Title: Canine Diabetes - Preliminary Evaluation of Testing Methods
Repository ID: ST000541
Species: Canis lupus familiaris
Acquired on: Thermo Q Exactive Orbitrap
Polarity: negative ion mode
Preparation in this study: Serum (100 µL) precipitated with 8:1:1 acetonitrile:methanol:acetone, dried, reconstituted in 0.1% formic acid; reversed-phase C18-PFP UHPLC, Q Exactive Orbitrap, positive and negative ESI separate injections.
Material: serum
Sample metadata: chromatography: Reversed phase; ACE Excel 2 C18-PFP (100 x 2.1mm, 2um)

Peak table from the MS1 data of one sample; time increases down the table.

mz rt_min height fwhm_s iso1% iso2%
229.033 5.95 7.6e4 4 - -
92.025 5.95 1.3e5 2 - -
185.043 5.95 2.0e5 5 7 -
100.988 5.96 9.5e4 2 - -
89.076 5.96 8.4e4 2 - -
153.023 5.98 4.9e5 11 8 -
92.007 6.00 2.1e5 19 - -
93.007 6.00 9.9e4 11 - -
92.025 6.01 1.5e5 2 5 -
89.075 6.02 7.8e4 3 - -
92.025 6.03 1.7e5 2 - -
100.988 6.03 8.1e4 20 - -
75.008 6.03 1.8e5 31 - -
92.025 6.06 1.6e5 1 - -
246.073 6.08 9.6e4 2 - -
155.010 6.09 1.0e5 37 - -
149.009 6.09 7.7e4 41 - -
92.007 6.09 2.2e5 6 - -
148.025 6.09 1.5e5 51 - -
146.010 6.09 1.2e5 41 - -
311.063 6.09 1.1e5 2 10 -
201.015 6.09 9.1e4 36 - -
325.032 6.10 2.6e5 3 14 33
131.035 6.10 2.1e5 4 5 -
619.107 6.10 1.1e5 2 31 -
403.074 6.10 9.5e4 2 11 -
647.132 6.10 8.1e4 2 36 -
135.031 6.10 6.1e5 3 7 1
379.051 6.10 5.6e5 3 15 -
557.136 6.10 4.0e5 2 25 7
269.089 6.10 3.4e5 3 13 -
625.154 6.10 2.3e5 2 32 -
368.085 6.10 1.8e5 2 18 -
365.051 6.10 1.7e5 3 14 -
381.067 6.10 1.7e5 2 17 -
571.131 6.10 1.5e5 2 28 31
803.235 6.10 1.4e5 2 39 7
403.048 6.10 1.4e5 3 - -
365.085 6.10 7.9e4 2 12 -
413.003 6.10 7.6e4 3 - -
397.031 6.10 3.5e5 3 - -
115.015 6.10 8.8e4 89 - -
441.021 6.10 8.0e4 3 - -
208.065 6.11 4.6e5 5 10 -
158.009 6.11 9.4e4 40 - -
92.025 6.12 1.8e5 7 - -
298.917 6.15 1.3e5 6 - -
160.025 6.15 8.6e4 15 - -
237.086 6.18 7.7e4 4 9 -
181.037 6.20 1.7e5 3 8 -
92.007 6.20 2.1e5 4 - -
159.066 6.21 2.9e5 3 7 -
92.025 6.21 2.1e5 4 - -
101.007 6.21 7.1e4 47 - -
142.087 6.22 5.1e5 3 8 -
275.071 6.22 8.4e4 2 14 -
112.004 6.22 2.0e5 60 - -
169.025 6.22 1.3e5 60 - -
175.061 6.22 7.3e4 3 - -
92.007 6.23 2.2e5 4 - -
118.015 6.23 2.1e5 87 - -
139.015 6.23 1.0e5 69 - -
144.030 6.23 1.1e5 63 - -
115.999 6.23 8.9e4 47 - -
130.015 6.24 6.1e5 59 - -
328.090 6.24 5.9e5 2 14 -
103.003 6.24 3.8e5 53 - -
318.061 6.24 3.3e5 2 15 31
114.020 6.24 3.0e5 81 - -
350.072 6.24 2.6e5 2 16 -
138.031 6.24 2.1e5 7 5 -
75.008 6.24 2.0e5 72 - -
316.067 6.24 1.9e5 3 15 -
142.015 6.24 1.3e5 29 - -
96.009 6.24 1.1e5 13 - -
338.019 6.24 1.0e5 4 - -
210.972 6.24 9.4e4 3 - -
294.030 6.24 5.6e5 4 - -
170.092 6.24 3.1e5 3 - -
132.030 6.24 1.7e5 73 - -
148.955 6.24 1.5e5 5 - -
102.019 6.24 1.3e5 80 - -
226.072 6.24 1.1e5 3 - -
117.019 6.24 1.0e5 7 - -
187.036 6.24 1.0e5 50 - -
289.944 6.24 8.9e4 4 - -
564.193 6.24 7.6e4 3 - -
98.024 6.24 2.2e5 30 - -
180.067 6.24 2.0e5 4 12 -
132.995 6.24 2.0e5 3 - -
300.047 6.24 1.7e5 4 12 -
215.032 6.24 1.6e5 5 - -
157.025 6.24 1.5e5 69 - -
89.024 6.25 3.0e5 236 - -
89.010 6.25 1.4e5 12 - -
222.936 6.25 7.6e4 9 - -
310.002 6.25 1.4e5 5 - -
295.033 6.25 7.8e4 4 - -
97.004 6.25 3.0e5 5 - -
171.041 6.25 1.4e5 65 - -
126.020 6.25 9.3e4 70 - -
362.017 6.26 1.1e5 5 - -
148.944 6.26 7.2e4 140 - -
88.965 6.27 1.3e5 7 - -
246.098 6.29 7.9e4 2 - -
103.015 6.30 1.5e5 113 - -
92.025 6.30 2.1e5 3 - -
305.054 6.32 1.2e5 2 20 31
315.083 6.32 1.3e5 2 17 -
92.007 6.35 2.2e5 5 - -
203.002 6.35 1.5e5 6 - -
390.079 6.36 6.4e5 2 15 3
346.089 6.36 4.2e5 2 13 4
412.061 6.36 3.3e5 2 14 -
601.174 6.36 1.2e5 1 25 -
358.042 6.36 9.6e4 2 - -
329.062 6.36 7.5e4 2 - -
256.094 6.36 1.3e5 2 - -
430.041 6.36 8.5e4 2 - -
344.073 6.36 8.1e4 2 18 -
92.025 6.38 2.2e5 7 - -
159.077 6.38 1.9e5 3 - -
116.072 6.38 1.5e5 3 4 -
278.064 6.39 7.6e4 2 - -
210.077 6.39 5.5e5 2 11 -
220.065 6.41 1.8e5 4 16 -
96.009 6.42 1.1e5 9 - -
92.007 6.46 2.1e5 3 - -
92.025 6.47 2.2e5 3 - -
294.065 6.47 7.4e4 3 30 -
96.009 6.49 1.3e5 61 - -
246.073 6.49 1.5e5 2 - -
282.050 6.49 1.2e5 2 10 29
253.083 6.49 4.0e5 3 14 -
190.051 6.49 3.7e5 2 11 -
275.065 6.49 2.2e5 3 15 -
92.007 6.50 2.1e5 9 - -
173.045 6.50 2.4e5 2 6 -
283.068 6.57 9.3e4 2 - -
303.083 6.59 9.9e4 2 - -
293.054 6.59 8.4e4 2 - -
84.009 6.60 4.8e5 89 - -
92.025 6.60 2.1e5 6 - -
98.024 6.61 2.3e5 31 - -
86.024 6.61 7.5e4 73 - -
188.093 6.62 8.8e4 3 - -
153.031 6.62 9.9e4 75 - -
237.086 6.63 1.7e5 3 10 -
234.044 6.65 1.0e5 2 14 -
88.966 6.65 9.1e4 4 - -
203.002 6.65 2.3e5 4 8 -
92.025 6.66 2.1e5 14 7 -
89.010 6.66 9.0e4 11 - -
289.086 6.69 8.6e4 4 - -
170.046 6.69 1.2e5 2 9 -
281.089 6.69 9.5e4 2 - -
155.991 6.71 7.4e4 90 - -
129.031 6.72 1.1e5 82 - -
327.094 6.74 2.9e5 2 13 -
317.065 6.74 1.3e5 2 14 29
130.087 6.74 1.2e5 2 - -
365.135 6.74 9.2e4 2 - -
92.007 6.74 2.3e5 15 - -
225.088 6.74 1.9e5 3 11 -
212.054 6.75 7.2e4 3 - -
143.071 6.76 1.9e5 2 - -
315.083 6.76 7.2e4 2 - -
137.036 6.78 1.5e5 74 - -
99.020 6.78 1.6e5 79 - -
261.985 6.80 7.8e4 2 - -
235.072 6.81 3.3e5 2 12 -
187.109 6.81 7.8e4 2 - -
330.094 6.81 2.4e5 2 11 -
246.992 6.81 1.0e5 5 - -
284.089 6.82 2.8e5 2 12 -
218.997 6.83 1.5e5 4 8 -
229.156 6.83 8.7e4 2 - -
157.051 6.84 2.2e5 3 7 -
127.015 6.85 1.4e5 251 - -
290.034 6.85 3.0e5 2 11 -
186.077 6.86 1.0e5 5 - -
159.066 6.86 9.1e4 6 - -
92.025 6.87 2.0e5 2 - -
243.048 6.87 7.6e4 5 - -
259.013 6.87 2.2e5 5 12 -
115.076 6.87 7.4e4 5 - -
327.001 6.87 7.2e4 5 - -
230.997 6.88 1.1e5 3 - -
219.088 6.88 9.4e4 6 - -
180.041 6.88 8.1e4 68 - -
241.033 6.88 8.1e4 5 - -
187.014 6.88 1.9e5 5 - -
265.030 6.88 1.1e5 5 - -
131.071 6.89 5.2e5 5 9 -
470.151 6.89 1.4e5 2 21 -
288.018 6.89 1.2e5 4 12 -
448.144 6.89 1.1e5 2 - -
287.038 6.89 7.6e4 5 - -
219.077 6.90 2.3e5 3 16 -
192.067 6.90 9.6e4 2 - -
127.040 6.91 1.4e5 3 - -
143.046 6.91 7.6e4 72 - -
95.025 6.93 8.9e4 91 - -
155.046 6.93 8.5e4 85 - -
176.039 6.95 2.3e5 3 - -
121.030 6.95 2.2e5 3 - -
249.038 6.95 7.9e4 2 - -
174.056 6.96 9.8e4 2 - -
92.025 6.96 2.1e5 21 - -
229.119 6.97 3.2e5 2 12 -
123.020 6.97 1.4e5 95 - -
97.040 6.97 8.4e4 98 - -
309.108 6.97 1.1e5 2 21 -
308.117 6.98 1.3e5 1 - -
259.130 6.98 7.2e4 2 - -
305.135 7.03 8.4e4 2 - -
310.116 7.04 2.2e5 2 11 -
188.986 7.04 5.1e5 6 - -
92.007 7.07 2.2e5 18 - -
125.036 7.08 2.1e5 88 - -
276.049 7.08 1.3e5 2 - -
141.031 7.08 3.0e5 94 - -
98.024 7.08 2.2e5 31 - -
113.036 7.08 2.1e5 90 - -
122.036 7.08 2.1e5 81 - -
127.051 7.08 1.0e5 89 - -
275.088 7.09 1.6e5 2 11 -
111.020 7.10 1.8e5 88 - -
107.025 7.10 1.5e5 83 - -
108.020 7.10 1.1e5 94 - -
226.070 7.10 1.1e5 2 - -
233.012 7.12 1.5e5 3 9 -
162.023 7.12 1.1e5 3 13 -
259.076 7.12 1.0e5 2 19 -
130.087 7.13 1.1e5 4 - -
245.114 7.14 1.3e5 2 9 -
176.075 7.14 1.2e5 2 - -
165.023 7.16 1.4e5 4 - -
308.117 7.16 2.4e5 2 16 -
259.130 7.16 1.7e5 2 14 -
253.119 7.18 1.5e5 2 12 -
302.068 7.19 8.9e4 2 - -
279.102 7.19 1.1e5 2 13 -
233.012 7.20 1.7e5 3 - -
278.070 7.22 7.7e4 2 - -
235.119 7.23 1.7e5 2 11 -
219.087 7.23 1.2e5 2 - -
313.056 7.23 6.2e5 2 15 4
157.051 7.23 2.2e5 2 - -
274.976 7.24 1.9e5 3 9 33
352.992 7.24 1.2e5 2 12 -
137.060 7.24 1.2e5 2 - -
346.975 7.25 1.5e5 2 12 -
328.995 7.25 1.3e5 2 10 -
164.047 7.25 8.3e4 82 - -
110.036 7.25 8.2e4 111 - -
261.007 7.25 2.6e5 3 12 -
190.054 7.27 3.8e5 2 16 4
123.902 7.27 2.0e5 16 - -
92.025 7.27 1.8e5 6 - -
125.900 7.28 1.3e5 14 - -
232.976 7.28 1.1e5 4 - -
136.863 7.28 3.4e5 13 - -
156.103 7.29 8.0e4 2 - -
130.087 7.30 1.6e5 2 - -
187.061 7.31 1.4e5 2 - -
143.071 7.31 1.2e5 2 - -
99.045 7.32 1.5e5 2 - -
114.936 7.32 7.3e4 12 - -
143.035 7.32 8.2e4 3 - -
281.112 7.34 1.0e5 2 - -
216.981 7.35 5.3e5 3 7 3
125.025 7.38 2.1e5 2 - -
211.061 7.39 7.7e4 3 - -
212.002 7.39 1.9e5 4 - -
92.025 7.40 1.7e5 14 - -
92.007 7.40 2.3e5 17 - -
230.049 7.41 7.9e4 2 - -
98.024 7.43 1.7e5 2 - -
247.028 7.43 7.9e4 2 - -
190.054 7.43 3.8e5 2 18 4
259.013 7.43 3.5e5 5 12 -
238.018 7.43 3.4e5 2 9 -
109.041 7.43 2.0e5 98 - -
124.052 7.43 9.6e4 93 - -
124.041 7.43 7.3e4 3 - -
265.030 7.43 1.5e5 5 11 -
186.077 7.43 1.3e5 6 - -
189.011 7.43 9.1e4 4 - -
251.104 7.43 8.1e4 2 - -
164.836 7.44 2.0e5 19 - -
170.871 7.44 7.9e4 21 - -
187.014 7.44 2.7e5 5 - -
327.001 7.44 9.3e4 5 - -
131.071 7.44 5.3e5 6 - -
281.101 7.44 8.0e4 3 - -
110.025 7.45 1.1e5 70 - -
98.024 7.45 1.7e5 43 - -
136.052 7.46 1.3e5 86 9 -
134.036 7.46 7.9e4 94 - -
148.052 7.46 7.4e4 75 - -
305.963 7.46 2.1e5 2 13 -
151.040 7.46 1.8e5 3 - -
229.156 7.46 8.7e4 2 - -
204.981 7.46 8.3e4 3 - -
126.905 7.46 7.8e4 7 - -
221.093 7.46 9.6e4 2 - -
299.071 7.47 1.5e5 2 13 -
317.025 7.47 8.4e4 2 - -
249.038 7.48 5.1e5 2 12 1
230.103 7.48 1.9e5 2 11 -
204.030 7.48 1.8e5 2 12 -
239.009 7.48 1.4e5 2 12 31
199.061 7.48 1.2e5 2 - -
311.008 7.48 1.2e5 2 17 -
248.960 7.48 1.2e5 70 - -
202.108 7.49 9.9e4 2 - -
319.097 7.49 1.1e5 2 20 -
366.122 7.50 7.8e4 2 - -
180.900 7.51 8.8e4 79 - -
166.924 7.51 1.8e5 79 - -
178.949 7.51 8.9e4 79 - -
227.104 7.52 1.7e5 2 11 -
411.127 7.52 2.0e5 2 17 -
158.979 7.52 1.5e5 79 15 -
195.114 7.52 1.1e5 2 13 -
208.061 7.53 3.2e5 2 14 -
230.997 7.54 3.3e5 3 9 4
242.943 7.55 4.5e5 79 - -
146.939 7.55 3.1e5 79 - -
310.931 7.55 9.5e4 59 - -
232.915 7.55 8.8e4 78 - -
119.947 7.55 7.2e4 11 - -
234.974 7.55 1.3e5 3 - -
164.927 7.56 5.8e5 80 - -
304.914 7.56 1.1e5 65 - -
245.990 7.56 2.4e5 3 - -
190.928 7.56 4.5e5 79 - -
157.051 7.56 3.5e5 2 6 -
174.056 7.56 1.1e5 3 - -
169.051 7.57 8.0e4 2 - -
172.098 7.57 7.8e4 2 - -
144.046 7.58 1.8e5 2 - -
222.077 7.58 4.7e5 2 12 -
246.992 7.58 8.0e4 4 - -
199.059 7.60 9.1e4 2 - -
295.091 7.60 1.7e5 2 13 -
188.093 7.60 1.4e5 3 10 -
224.054 7.60 1.7e5 3 - -
292.041 7.60 1.6e5 1 - -
197.043 7.60 1.1e5 3 - -
335.122 7.61 2.3e5 1 19 -
311.074 7.62 4.9e5 2 - -
170.082 7.62 1.8e5 2 - -
336.059 7.62 1.3e5 3 27 -
109.077 7.62 8.8e4 2 - -
171.078 7.62 7.9e4 2 - -
259.969 7.62 2.8e5 2 8 10
264.060 7.62 1.2e5 2 - -
152.047 7.62 2.2e5 78 - -
494.144 7.62 1.9e5 2 35 -
145.051 7.62 1.8e5 4 - -
205.096 7.62 1.3e5 1 - -
500.160 7.62 9.0e4 2 38 -
145.062 7.62 8.3e4 4 - -
133.014 7.63 3.9e5 2 3 -
220.939 7.63 3.5e5 4 - -
175.061 7.63 1.9e5 2 - -
252.107 7.63 1.4e5 2 - -
116.035 7.63 1.3e5 111 - -
413.210 7.63 1.2e5 1 38 -
652.229 7.63 1.0e5 2 49 -
358.187 7.63 9.9e4 1 - -
507.098 7.63 9.7e4 2 - -
301.060 7.63 9.5e4 2 - -
118.999 7.63 8.9e4 3 - -
658.245 7.63 8.4e4 2 34 -
142.066 7.63 7.9e4 1 - -
239.059 7.63 5.8e5 2 16 37
165.019 7.63 4.5e5 2 9 -
116.050 7.63 3.2e5 2 - -
497.141 7.63 3.1e5 2 29 4
649.209 7.63 2.4e5 2 41 12
242.078 7.63 1.0e5 2 - -
140.047 7.63 9.8e4 81 - -
74.024 7.63 8.1e4 1 - -
161.082 7.63 8.0e4 3 - -
260.103 7.63 7.4e4 2 - -
655.225 7.63 1.5e5 2 43 8
665.182 7.63 1.1e5 2 43 -
219.078 7.63 1.1e5 2 - -
243.033 7.63 9.9e4 2 - -
251.018 7.63 9.6e4 2 25 -
717.198 7.63 9.4e4 2 38 -
323.041 7.63 8.9e4 3 - -
201.067 7.63 8.9e4 2 - -
279.099 7.63 8.6e4 2 - -
181.000 7.63 8.5e4 2 - -
132.995 7.64 1.5e5 2 - -
187.061 7.64 1.4e5 2 - -
